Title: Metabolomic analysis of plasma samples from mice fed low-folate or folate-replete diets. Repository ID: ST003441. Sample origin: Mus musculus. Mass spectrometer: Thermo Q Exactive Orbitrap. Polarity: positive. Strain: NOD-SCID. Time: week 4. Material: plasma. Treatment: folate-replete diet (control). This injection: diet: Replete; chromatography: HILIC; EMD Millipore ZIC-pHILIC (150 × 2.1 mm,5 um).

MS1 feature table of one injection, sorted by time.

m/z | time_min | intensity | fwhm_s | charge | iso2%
613.338 | 17.90 | 2.4e5 | 14 | - | -
972.720 | 17.90 | 2.3e5 | 9 | - | -
317.916 | 17.90 | 2.2e5 | 12 | - | -
658.802 | 17.90 | 2.0e5 | 12 | - | -
753.744 | 17.90 | 1.9e5 | 15 | - | -
712.256 | 17.90 | 1.9e5 | 10 | - | -
165.113 | 17.90 | 1.8e5 | 149 | - | -
719.301 | 17.90 | 1.8e5 | 12 | - | -
968.774 | 17.92 | 9.8e5 | 13 | - | -
826.738 | 17.92 | 9.4e5 | 13 | - | -
685.827 | 17.92 | 7.0e5 | 15 | - | -
822.744 | 17.92 | 6.7e5 | 6 | - | -
179.065 | 17.92 | 5.8e5 | 22 | - | -
990.756 | 17.92 | 5.5e5 | 17 | - | -
740.782 | 17.92 | 5.3e5 | 8 | - | -
846.744 | 17.92 | 4.2e5 | 9 | - | -
582.339 | 17.92 | 3.6e5 | 13 | - | -
970.745 | 17.92 | 3.4e5 | 8 | - | -
509.348 | 17.92 | 3.3e5 | 13 | - | -
877.745 | 17.92 | 3.2e5 | 16 | - | -
213.036 | 17.92 | 2.4e5 | 16 | - | -
739.311 | 17.92 | 2.2e5 | 12 | 2 | -
359.895 | 17.92 | 1.9e5 | 15 | - | -
918.268 | 17.92 | 1.9e5 | 8 | - | -
102.974 | 17.92 | 1.8e5 | 13 | - | -
626.289 | 17.92 | 1.8e5 | 12 | - | -
912.694 | 17.92 | 1.6e5 | 9 | - | -
946.790 | 17.92 | 1.6e5 | 7 | - | -
362.023 | 17.92 | 1.6e5 | 17 | - | -
884.792 | 17.94 | 9.7e5 | 15 | 1 | -
645.810 | 17.94 | 8.0e5 | 13 | - | -
572.803 | 17.94 | 7.6e5 | 15 | - | -
234.927 | 17.94 | 6.3e5 | 20 | - | -
274.922 | 17.94 | 5.3e5 | 18 | - | -
128.969 | 17.94 | 4.8e5 | 15 | - | -
932.701 | 17.94 | 4.5e5 | 17 | - | -
771.782 | 17.94 | 4.4e5 | 14 | - | -
817.719 | 17.94 | 4.4e5 | 14 | - | -
128.938 | 17.94 | 4.3e5 | 8 | - | -
976.664 | 17.94 | 3.9e5 | 12 | - | -
447.347 | 17.94 | 3.6e5 | 16 | - | -
84.963 | 17.94 | 3.3e5 | 6 | - | -
234.821 | 17.94 | 3.0e5 | 17 | - | -
248.931 | 17.94 | 2.9e5 | 14 | - | -
542.321 | 17.94 | 2.6e5 | 13 | - | -
793.763 | 17.94 | 2.6e5 | 18 | - | -
413.265 | 17.94 | 2.1e5 | 17 | - | -
531.330 | 17.94 | 2.0e5 | 10 | - | -
659.274 | 17.94 | 1.8e5 | 20 | - | -
700.795 | 17.94 | 1.7e5 | 6 | - | -
316.906 | 17.94 | 1.6e5 | 12 | - | -
623.828 | 17.96 | 1.0e6 | 15 | - | -
539.847 | 17.96 | 1.0e6 | 15 | - | -
749.800 | 17.96 | 8.5e5 | 15 | - | -
448.850 | 17.96 | 6.4e5 | 17 | - | -
950.737 | 17.96 | 5.0e5 | 16 | - | -
610.864 | 17.96 | 3.9e5 | 15 | - | -
853.790 | 17.96 | 3.9e5 | 12 | - | -
319.903 | 17.96 | 3.7e5 | 16 | - | -
571.849 | 17.96 | 3.1e5 | 16 | - | -
234.933 | 17.96 | 2.8e5 | 12 | - | -
320.904 | 17.96 | 2.5e5 | 15 | - | -
907.777 | 17.96 | 2.4e5 | 7 | - | -
937.775 | 17.96 | 2.2e5 | 17 | 2 | -
73.196 | 17.96 | 2.1e5 | 7 | - | -
500.329 | 17.96 | 1.9e5 | 16 | - | -
209.973 | 17.96 | 1.7e5 | 10 | - | -
594.832 | 17.96 | 1.6e5 | 12 | - | -
606.794 | 17.96 | 1.5e5 | 9 | - | -
213.110 | 17.98 | 6.9e5 | 21 | - | -
674.836 | 17.98 | 5.3e5 | 10 | - | -
519.823 | 17.98 | 4.0e5 | 14 | - | -
948.764 | 17.98 | 3.7e5 | 20 | - | -
917.765 | 17.98 | 3.2e5 | 20 | - | -
274.788 | 17.98 | 2.7e5 | 15 | - | -
297.921 | 17.98 | 2.5e5 | 16 | - | -
835.755 | 17.98 | 2.4e5 | 12 | - | -
795.736 | 17.98 | 2.2e5 | 12 | - | -
572.851 | 17.98 | 1.9e5 | 9 | - | -
128.963 | 18.02 | 4.8e5 | 22 | - | -
131.107 | 18.02 | 2.0e5 | 457 | - | -
180.964 | 18.02 | 1.9e5 | 16 | - | -
123.055 | 18.02 | 1.6e5 | 80 | - | -
128.916 | 18.04 | 8.3e5 | 13 | - | -
296.051 | 18.04 | 3.7e5 | 30 | - | -
317.997 | 18.04 | 1.6e5 | 13 | - | -
256.059 | 18.06 | 3.2e5 | 30 | - | -
268.893 | 18.06 | 1.5e5 | 9 | - | -
166.097 | 18.06 | 1.3e5 | 122 | - | -
274.792 | 18.06 | 1.3e5 | 6 | - | -
105.954 | 18.06 | 8.8e4 | 95 | - | -
158.154 | 18.10 | 1.8e5 | 268 | - | -
290.269 | 18.10 | 1.5e5 | 119 | - | -
129.138 | 18.10 | 9.8e4 | 17 | - | -
175.119 | 18.11 | 4.2e5 | 20 | - | -
140.972 | 18.11 | 1.5e5 | 16 | - | -
199.180 | 18.11 | 9.1e4 | 115 | - | -
470.865 | 18.15 | 2.8e5 | 13 | - | -
192.168 | 18.15 | 2.0e5 | 514 | - | -
323.907 | 18.15 | 8.0e4 | 11 | - | -
218.944 | 18.17 | 1.7e5 | 14 | - | -
408.890 | 18.17 | 1.1e5 | 8 | - | -
192.131 | 18.17 | 7.6e4 | 31 | - | -
324.908 | 18.19 | 9.0e5 | 12 | - | -
364.900 | 18.19 | 5.2e5 | 13 | - | -
228.007 | 18.19 | 4.3e5 | 13 | - | -
152.972 | 18.19 | 2.7e5 | 15 | - | -
121.966 | 18.19 | 2.1e5 | 123 | - | -
576.828 | 18.19 | 1.2e5 | 6 | - | -
257.935 | 18.19 | 8.9e4 | 15 | - | -
620.819 | 18.19 | 8.8e4 | 7 | - | -
192.965 | 18.21 | 4.7e5 | 12 | - | -
430.872 | 18.21 | 3.8e5 | 13 | - | -
536.836 | 18.21 | 2.3e5 | 11 | - | -
642.800 | 18.21 | 1.4e5 | 8 | - | -
182.949 | 18.21 | 1.2e5 | 16 | - | -
163.133 | 18.21 | 8.3e4 | 112 | - | -
502.812 | 18.23 | 1.7e5 | 13 | - | -
396.848 | 18.25 | 4.2e5 | 13 | - | -
308.934 | 18.25 | 1.3e5 | 10 | - | -
348.927 | 18.25 | 1.2e5 | 10 | - | -
334.874 | 18.25 | 1.1e5 | 11 | - | -
414.898 | 18.25 | 1.1e5 | 8 | - | -
418.856 | 18.25 | 1.0e5 | 8 | - | -
440.838 | 18.25 | 1.0e5 | 12 | - | -
674.747 | 18.25 | 9.2e4 | 8 | - | -
252.890 | 18.25 | 8.8e4 | 11 | - | -
454.891 | 18.25 | 8.2e4 | 6 | - | -
208.191 | 18.25 | 7.3e4 | 110 | - | -
462.820 | 18.27 | 2.5e5 | 13 | - | -
242.963 | 18.27 | 2.1e5 | 10 | - | -
568.783 | 18.27 | 1.7e5 | 11 | - | -
111.979 | 18.27 | 1.2e5 | 13 | - | -
268.902 | 18.27 | 9.1e4 | 13 | - | -
524.820 | 18.27 | 8.5e4 | 8 | - | -
172.153 | 18.27 | 7.6e4 | 113 | - | -
184.920 | 18.29 | 5.5e5 | 18 | - | -
356.856 | 18.29 | 5.4e5 | 16 | - | -
138.919 | 18.29 | 1.4e5 | 29 | - | -
584.758 | 18.29 | 1.1e5 | 13 | - | -
690.721 | 18.29 | 8.3e4 | 6 | - | -
518.786 | 18.31 | 1.2e5 | 13 | - | -
266.865 | 18.33 | 8.3e5 | 14 | - | -
372.829 | 18.33 | 4.6e5 | 30 | - | -
478.794 | 18.33 | 1.9e5 | 34 | - | -
600.732 | 18.33 | 1.0e5 | 27 | - | -
97.006 | 18.33 | 8.6e4 | 13 | - | -
358.854 | 18.33 | 7.3e4 | 14 | - | -
308.856 | 18.35 | 1.4e5 | 24 | - | -
268.864 | 18.35 | 1.3e5 | 16 | - | -
80.954 | 18.35 | 1.2e5 | 16 | - | -
534.761 | 18.35 | 1.1e5 | 27 | - | -
292.882 | 18.35 | 9.8e4 | 19 | - | -
306.858 | 18.37 | 7.4e5 | 30 | - | -
200.894 | 18.37 | 5.2e5 | 14 | - | -
412.822 | 18.37 | 2.7e5 | 34 | - | -
428.796 | 18.37 | 2.3e5 | 29 | - | -
494.768 | 18.37 | 2.2e5 | 28 | - | -
130.952 | 18.37 | 1.4e5 | 12 | - | -
145.986 | 18.37 | 9.1e4 | 115 | - | -
550.735 | 18.37 | 8.6e4 | 24 | - | -
282.839 | 18.39 | 8.5e5 | 19 | - | -
224.912 | 18.39 | 2.4e5 | 18 | - | -
444.770 | 18.39 | 1.8e5 | 22 | - | -
510.742 | 18.39 | 1.7e5 | 23 | - | -
229.120 | 18.39 | 1.4e5 | 16 | - | -
100.076 | 18.39 | 1.1e5 | 120 | - | -
127.953 | 18.39 | 1.1e5 | 13 | - | -
366.821 | 18.39 | 7.8e4 | 25 | - | -
388.803 | 18.41 | 3.4e5 | 25 | - | -
616.705 | 18.41 | 1.0e5 | 23 | - | -
374.827 | 18.41 | 8.7e4 | 25 | - | -
332.162 | 18.41 | 8.4e4 | 41 | - | -
173.057 | 18.41 | 8.2e4 | 17 | - | -
488.760 | 18.41 | 7.9e4 | 23 | - | -
198.923 | 18.43 | 6.4e5 | 21 | - | -
322.832 | 18.43 | 5.4e5 | 25 | - | -
96.928 | 18.43 | 4.4e5 | 13 | - | -
338.806 | 18.43 | 3.3e5 | 19 | - | -
216.868 | 18.43 | 2.9e5 | 16 | - | -
284.837 | 18.43 | 1.7e5 | 21 | - | -
218.103 | 18.43 | 1.5e5 | 29 | - | -
324.830 | 18.43 | 1.3e5 | 23 | - | -
300.811 | 18.43 | 1.2e5 | 17 | - | -
420.751 | 18.43 | 1.2e5 | 16 | - | -
143.927 | 18.43 | 1.2e5 | 12 | - | -
210.089 | 18.43 | 1.1e5 | 31 | - | -
232.040 | 18.43 | 1.0e5 | 25 | - | -
202.892 | 18.43 | 1.0e5 | 13 | - | -
390.801 | 18.43 | 9.4e4 | 24 | - | -
200.921 | 18.43 | 8.2e4 | 22 | - | -
160.894 | 18.43 | 8.2e4 | 13 | - | -
250.037 | 18.43 | 8.2e4 | 41 | - | -
406.775 | 18.43 | 8.2e4 | 18 | - | -
284.876 | 18.43 | 7.5e4 | 10 | - | -
252.048 | 18.45 | 8.4e5 | 53 | 1 | -
298.813 | 18.45 | 4.8e5 | 17 | - | -
404.777 | 18.45 | 2.4e5 | 19 | - | -
526.716 | 18.45 | 1.4e5 | 17 | - | -
240.886 | 18.45 | 1.1e5 | 14 | - | -
382.795 | 18.45 | 1.0e5 | 17 | - | -
429.240 | 18.45 | 9.9e4 | 36 | - | -
340.804 | 18.45 | 9.8e4 | 18 | - | -
180.872 | 18.45 | 9.0e4 | 15 | - | -
260.857 | 18.45 | 8.2e4 | 12 | - | -
446.768 | 18.45 | 7.3e4 | 18 | - | -
314.787 | 18.47 | 1.2e5 | 12 | - | -
542.690 | 18.47 | 8.0e4 | 15 | - | -
160.967 | 18.49 | 9.3e4 | 39 | - | -
245.979 | 18.51 | 2.3e5 | 21 | - | -
354.780 | 18.51 | 1.4e5 | 13 | - | -
288.007 | 18.51 | 1.2e5 | 19 | - | -
460.744 | 18.51 | 1.1e5 | 16 | - | -
140.118 | 18.53 | 7.7e4 | 115 | - | -
277.095 | 18.55 | 8.4e4 | 32 | - | -
568.707 | 18.55 | 7.4e4 | 12 | - | -
173.154 | 18.59 | 1.1e5 | 117 | - | -
421.173 | 18.61 | 3.1e5 | 51 | - | -
212.012 | 18.66 | 8.6e4 | 27 | - | -
212.174 | 18.72 | 7.8e4 | 22 | - | -
250.891 | 18.76 | 4.4e5 | 30 | - | -
212.081 | 18.78 | 8.0e4 | 45 | - | -
146.165 | 18.80 | 1.2e5 | 119 | - | -
202.918 | 18.80 | 9.8e4 | 43 | - | -
324.908 | 18.80 | 8.3e4 | 26 | - | -
213.094 | 18.90 | 1.8e5 | 30 | - | -
205.086 | 18.90 | 8.7e4 | 110 | - | -
292.908 | 18.90 | 7.7e4 | 57 | - | -
219.174 | 18.90 | 7.6e4 | 108 | - | -
234.918 | 18.92 | 3.7e5 | 62 | - | -
90.091 | 18.94 | 3.0e5 | 262 | - | -
212.178 | 18.94 | 1.2e5 | 12 | - | -
74.060 | 18.94 | 8.5e4 | 100 | - | -
199.169 | 18.94 | 8.4e4 | 95 | - | -
150.027 | 18.96 | 1.2e5 | 116 | - | -
171.138 | 19.00 | 7.8e4 | 108 | - | -
173.117 | 19.02 | 9.6e4 | 92 | - | -
218.896 | 19.02 | 7.7e4 | 47 | - | -
329.005 | 19.04 | 1.9e5 | 123 | - | -
461.138 | 19.04 | 7.7e4 | 50 | - | -
172.116 | 19.06 | 1.2e5 | 85 | - | -
209.069 | 19.06 | 9.4e4 | 80 | - | -
168.138 | 19.08 | 1.8e5 | 102 | - | -
155.107 | 19.12 | 2.4e5 | 119 | - | -
139.050 | 19.12 | 9.3e4 | 86 | - | -
673.229 | 19.12 | 8.5e4 | 88 | - | -
226.937 | 19.14 | 1.3e5 | 71 | - | -
109.101 | 19.16 | 1.4e5 | 95 | - | -
313.175 | 19.16 | 1.1e5 | 91 | - | -
138.055 | 19.16 | 7.4e4 | 108 | - | -
126.103 | 19.18 | 2.8e5 | 241 | - | -
235.913 | 19.20 | 2.2e5 | 90 | - | -
212.033 | 19.24 | 1.6e5 | 68 | - | -
166.975 | 19.24 | 8.6e4 | 69 | - | -
276.195 | 19.26 | 3.1e5 | 112 | - | -
186.124 | 19.26 | 1.3e5 | 113 | - | -
128.082 | 19.26 | 7.4e4 | 86 | - | -
228.196 | 19.28 | 2.2e5 | 108 | - | -
212.177 | 19.28 | 1.4e5 | 34 | - | -
141.051 | 19.28 | 9.4e4 | 77 | - | -
217.107 | 19.28 | 7.5e4 | 112 | - | -
164.930 | 19.30 | 8.5e4 | 72 | - | -
186.944 | 19.35 | 2.4e5 | 69 | - | -
212.081 | 19.35 | 1.3e5 | 56 | - | -
113.071 | 19.35 | 1.1e5 | 92 | - | -
445.120 | 19.37 | 7.3e4 | 50 | - | -
172.133 | 19.41 | 7.2e5 | 113 | - | -
144.066 | 19.41 | 7.2e4 | 110 | - | -
86.060 | 19.51 | 1.2e5 | 91 | - | -
152.047 | 19.53 | 3.0e5 | 114 | - | -
241.154 | 19.53 | 1.4e5 | 74 | - | -
128.071 | 19.53 | 8.6e4 | 114 | - | -
88.076 | 19.57 | 6.3e5 | 123 | - | -
164.067 | 19.57 | 1.1e5 | 60 | - | -
165.088 | 19.57 | 8.8e4 | 84 | - | -
119.090 | 19.57 | 8.5e4 | 108 | - | -
268.893 | 19.59 | 8.7e4 | 72 | - | -
84.044 | 19.63 | 8.7e4 | 113 | - | -
197.017 | 19.65 | 9.1e4 | 58 | - | -
273.960 | 19.65 | 7.5e4 | 55 | - | -
112.087 | 19.69 | 6.8e5 | 120 | - | -
383.217 | 19.69 | 3.0e5 | 89 | - | -
156.077 | 19.69 | 2.9e5 | 80 | - | -
194.118 | 19.69 | 2.2e5 | 106 | - | -
97.991 | 19.69 | 1.1e5 | 83 | - | -
371.101 | 19.69 | 1.1e5 | 116 | - | -
74.096 | 19.69 | 9.8e4 | 121 | - | -
331.002 | 19.69 | 7.7e4 | 104 | - | -
251.047 | 19.69 | 7.5e4 | 15 | - | -
239.139 | 19.71 | 4.8e5 | 84 | 1 | -
327.008 | 19.71 | 1.9e5 | 274 | - | -
95.060 | 19.73 | 9.2e5 | 232 | - | -
202.922 | 19.73 | 1.6e5 | 64 | - | -
213.095 | 19.75 | 2.0e5 | 60 | - | -
212.012 | 19.75 | 1.4e5 | 63 | - | -
452.880 | 19.75 | 1.1e5 | 40 | - | -
162.929 | 19.75 | 9.7e4 | 61 | - | -
235.080 | 19.77 | 4.7e5 | 68 | - | -
233.915 | 19.77 | 2.6e5 | 109 | - | -
173.137 | 19.77 | 8.5e4 | 90 | - | -
374.903 | 19.79 | 2.8e5 | 50 | - | -
120.972 | 19.79 | 7.3e4 | 64 | - | -
82.014 | 19.81 | 9.6e4 | 73 | - | -
274.932 | 19.81 | 8.8e4 | 40 | - | -
378.900 | 19.81 | 7.9e4 | 45 | - | -
297.960 | 19.83 | 9.7e4 | 56 | - | -
226.180 | 19.83 | 7.4e4 | 100 | - | -
116.071 | 19.85 | 1.1e5 | 94 | - | -
104.071 | 19.87 | 2.8e5 | 80 | - | -
143.040 | 19.87 | 2.4e5 | 75 | - | -
351.937 | 19.87 | 1.8e5 | 39 | - | -
123.040 | 19.89 | 3.3e5 | 84 | - | -
212.087 | 19.89 | 3.1e5 | 80 | - | -
120.024 | 19.89 | 1.1e5 | 68 | - | -
214.099 | 19.91 | 3.7e5 | 85 | - | -
212.106 | 19.91 | 3.5e5 | 82 | - | -
405.199 | 19.91 | 2.8e5 | 63 | - | -
212.109 | 19.91 | 1.3e5 | 73 | - | -
198.001 | 19.91 | 1.3e5 | 54 | - | -
438.841 | 19.91 | 1.0e5 | 52 | - | -
154.044 | 19.91 | 1.0e5 | 113 | - | -
202.180 | 19.93 | 1.9e5 | 124 | - | -
296.926 | 19.93 | 1.3e5 | 64 | - | -
311.944 | 19.93 | 1.1e5 | 40 | - | -
174.001 | 19.93 | 7.2e4 | 54 | - | -
212.176 | 19.95 | 1.5e5 | 33 | - | -
274.944 | 19.95 | 1.3e5 | 55 | - | -
274.994 | 19.95 | 7.5e4 | 35 | - | -
193.133 | 19.97 | 1.2e5 | 85 | - | -
1085.621 | 27.03 | 7.8e4 | 2 | - | -
1098.665 | 27.13 | 8.5e4 | 3 | - | -
1089.282 | 27.25 | 7.9e4 | 2 | - | -
1089.043 | 27.27 | 7.6e4 | 1 | - | -
1092.034 | 27.28 | 7.3e4 | 3 | - | -
1015.648 | 27.29 | 9.9e4 | 1 | - | -
1080.184 | 27.30 | 7.7e4 | 2 | - | -
1081.498 | 27.32 | 8.1e4 | 2 | - | -
1092.284 | 27.36 | 9.4e4 | 3 | - | -
1084.364 | 27.36 | 9.6e4 | 1 | - | -
1084.040 | 27.39 | 8.2e4 | 3 | - | -
1089.783 | 27.40 | 9.8e4 | 4 | - | -
1085.346 | 27.40 | 8.1e4 | 2 | - | -
1094.228 | 27.41 | 7.8e4 | 2 | - | -
1094.283 | 27.42 | 8.6e4 | 1 | - | -
1015.488 | 27.46 | 9.5e4 | 2 | - | -
1015.821 | 27.46 | 7.6e4 | 2 | - | -
1097.979 | 27.47 | 1.4e5 | 2 | - | -
1070.997 | 27.47 | 8.5e4 | 3 | - | -
1078.101 | 27.47 | 7.8e4 | 2 | - | -
1090.898 | 27.48 | 7.6e4 | 2 | - | -
1090.034 | 27.48 | 9.6e4 | 4 | - | -
1074.735 | 27.48 | 8.1e4 | 2 | - | -
1094.796 | 27.48 | 8.1e4 | 2 | - | -
1091.787 | 27.48 | 2.5e5 | 5 | - | -
1092.031 | 27.48 | 1.2e5 | 5 | - | -
1043.296 | 27.49 | 7.6e4 | 2 | - | -
1091.660 | 27.50 | 2.2e5 | 6 | - | -
1035.164 | 27.50 | 1.2e5 | 2 | - | -
1097.283 | 27.50 | 1.1e5 | 2 | - | -
1075.016 | 27.50 | 8.9e4 | 3 | - | -
1071.062 | 27.50 | 7.3e4 | 2 | - | -
1091.536 | 27.50 | 2.0e5 | 3 | 1 | -
1094.904 | 27.51 | 9.7e4 | 2 | - | -
1035.493 | 27.51 | 8.3e4 | 2 | - | -
1080.241 | 27.51 | 8.1e4 | 2 | - | -
1077.317 | 27.51 | 9.6e4 | 3 | - | -
1081.392 | 27.51 | 8.4e4 | 3 | - | -
1074.863 | 27.52 | 1.2e5 | 1 | - | -
1079.653 | 27.52 | 7.4e4 | 2 | - | -
1008.731 | 27.52 | 7.2e4 | 2 | - | -
1092.281 | 27.52 | 1.1e5 | 7 | - | -
1049.126 | 27.52 | 1.1e5 | 1 | - | -
1090.164 | 27.52 | 7.3e4 | 4 | 1 | -
1090.821 | 27.52 | 9.2e4 | 1 | - | -
1070.799 | 27.52 | 8.6e4 | 2 | - | -
1089.656 | 27.53 | 1.7e5 | 2 | - | -
1091.408 | 27.53 | 1.4e5 | 3 | 2 | -
1098.821 | 27.53 | 8.8e4 | 2 | - | -
1084.043 | 27.53 | 8.8e4 | 2 | - | -
1089.409 | 27.53 | 1.6e5 | 4 | - | -
1049.837 | 27.53 | 1.1e5 | 2 | - | -
1048.577 | 27.53 | 1.0e5 | 2 | - | -
1048.445 | 27.53 | 7.8e4 | 3 | - | -
1044.253 | 27.54 | 8.5e4 | 3 | - | -
1074.788 | 27.54 | 7.8e4 | 2 | - | -
1051.914 | 27.54 | 7.4e4 | 3 | - | -
1089.531 | 27.54 | 2.0e5 | 2 | - | -
1062.285 | 27.54 | 9.1e4 | 1 | - | -
1049.921 | 27.54 | 8.8e4 | 2 | - | -
1054.162 | 27.54 | 7.5e4 | 3 | - | -
1049.993 | 27.54 | 7.3e4 | 2 | - | -
1028.524 | 27.54 | 7.3e4 | 2 | - | -
1071.281 | 27.55 | 1.5e5 | 3 | - | -
1066.980 | 27.55 | 1.2e5 | 3 | - | -
1087.073 | 27.55 | 8.8e4 | 2 | - | -
1047.757 | 27.55 | 7.3e4 | 2 | - | -
1074.862 | 27.55 | 1.2e5 | 6 | - | -
1035.163 | 27.55 | 1.2e5 | 3 | - | -
1029.103 | 27.55 | 9.2e4 | 3 | - | -
1024.858 | 27.56 | 8.4e4 | 1 | - | -
